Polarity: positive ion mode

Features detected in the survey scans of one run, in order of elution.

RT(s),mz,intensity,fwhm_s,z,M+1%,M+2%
460,107.085,1.7e1,8,-,-,-
460,109.099,1.5e1,6,-,-,-
461,273.075,5.4e1,4,-,-,-
461,119.082,4.2e1,4,-,-,-
461,270.086,3.2e1,8,-,-,-
461,105.069,2.5e1,5,-,-,-
461,569.353,2.1e1,4,-,-,-
461,141.086,1.3e1,3,-,-,-
461,310.086,3.0e1,5,-,-,-
461,467.264,2.2e1,9,-,-,-
462,227.122,3.8e1,3,-,-,-
462,162.131,6.2e1,4,-,-,-
462,749.283,3.0e1,5,-,-,-
463,762.315,1.1e1,4,-,-,-
463,750.301,2.2e1,3,-,-,-
464,369.010,1.2e1,4,-,-,-
465,114.962,1.2e1,5,-,-,-
465,268.077,2.9e1,5,-,-,-
467,159.958,1.7e1,6,-,-,-
467,143.957,1.7e1,3,-,-,-
467,169.973,1.5e1,3,-,-,-
467,111.980,2.7e1,8,-,-,-
468,171.994,1.4e1,3,-,-,-
469,141.958,5.0e1,9,-,-,-
470,258.889,1.8e1,3,-,-,-
471,169.977,2.1e1,4,-,-,-
471,115.960,2.0e1,5,-,-,-
471,143.957,1.8e1,7,-,-,-
471,139.982,1.7e1,10,-,-,-
471,159.964,1.6e1,5,-,-,-
471,112.957,1.9e1,9,-,-,-
472,128.949,6.9e1,6,-,-,-
474,100.506,2.8e1,25,-,-,-
474,157.997,1.5e1,4,-,-,-
474,608.318,1.5e1,4,-,-,-
475,485.279,1.5e1,3,-,-,-
475,186.955,5.7e1,9,-,-,-
475,607.303,5.3e1,4,-,-,-
476,141.956,5.4e1,4,-,-,-
476,111.983,2.9e1,12,-,-,-
476,115.962,2.5e1,3,-,-,-
476,640.226,1.2e1,7,-,-,-
477,638.230,6.9e1,9,-,-,-
477,112.014,3.8e1,2,-,-,-
477,111.517,1.8e1,20,-,-,-
477,607.295,3.9e1,10,-,-,-
477,169.977,2.0e1,4,-,-,-
477,602.333,1.5e1,6,-,-,-
479,637.243,1.5e1,3,-,-,-
479,257.222,1.7e1,3,-,-,-
479,171.995,1.3e1,5,-,-,-
480,141.960,4.9e1,8,-,-,-
480,301.248,3.9e1,5,-,-,-
480,639.230,3.5e1,5,-,-,-
481,602.345,1.2e1,3,-,-,-
482,299.235,1.4e1,3,-,-,-
482,566.296,1.4e1,6,-,-,-
483,112.015,4.9e1,11,-,-,-
483,505.241,1.3e1,4,-,-,-
484,115.962,2.7e1,10,-,-,-
484,154.984,2.2e1,15,-,-,-
484,114.967,1.3e1,5,-,-,-
485,139.982,2.6e1,5,-,-,-
487,258.880,1.5e1,3,-,-,-
487,149.019,1.5e1,7,-,-,-
487,114.970,1.3e1,4,-,-,-
488,169.974,3.1e1,7,-,-,-
488,100.506,2.5e1,4,-,-,-
488,241.884,2.2e1,6,-,-,-
488,139.991,1.9e1,4,-,-,-
489,111.981,2.9e1,23,-,-,-
492,141.958,6.2e1,23,-,-,-
492,303.878,1.3e1,5,-,-,-
493,159.961,1.8e1,2,-,-,-
493,113.010,1.2e1,5,-,-,-
495,130.965,6.7e1,19,-,-,-
496,111.516,1.7e1,4,-,-,-
497,113.962,6.7e1,17,-,-,-
499,111.519,2.0e1,4,-,-,-
499,156.967,1.3e1,4,-,-,-
500,169.976,2.4e1,9,-,-,-
501,114.969,1.4e1,8,-,-,-
501,113.015,1.2e1,4,-,-,-
502,143.956,2.5e1,5,-,-,-
504,115.964,2.6e1,12,-,-,-
505,110.013,2.3e1,7,-,-,-
505,142.963,1.1e1,9,-,-,-
505,139.986,2.2e1,5,-,-,-
505,171.990,1.4e1,3,-,-,-
505,111.515,1.4e1,10,-,-,-
506,115.960,2.9e1,6,-,-,-
506,156.963,1.5e1,3,-,-,-
508,265.100,1.6e1,3,-,-,-
508,158.002,1.3e1,5,-,-,-
509,130.962,5.7e1,5,-,-,-
509,111.979,2.9e1,7,-,-,-
509,139.983,2.2e1,4,-,-,-
509,303.881,2.0e1,8,-,-,-
511,112.952,1.7e1,3,-,-,-
513,111.519,1.5e1,12,-,-,-
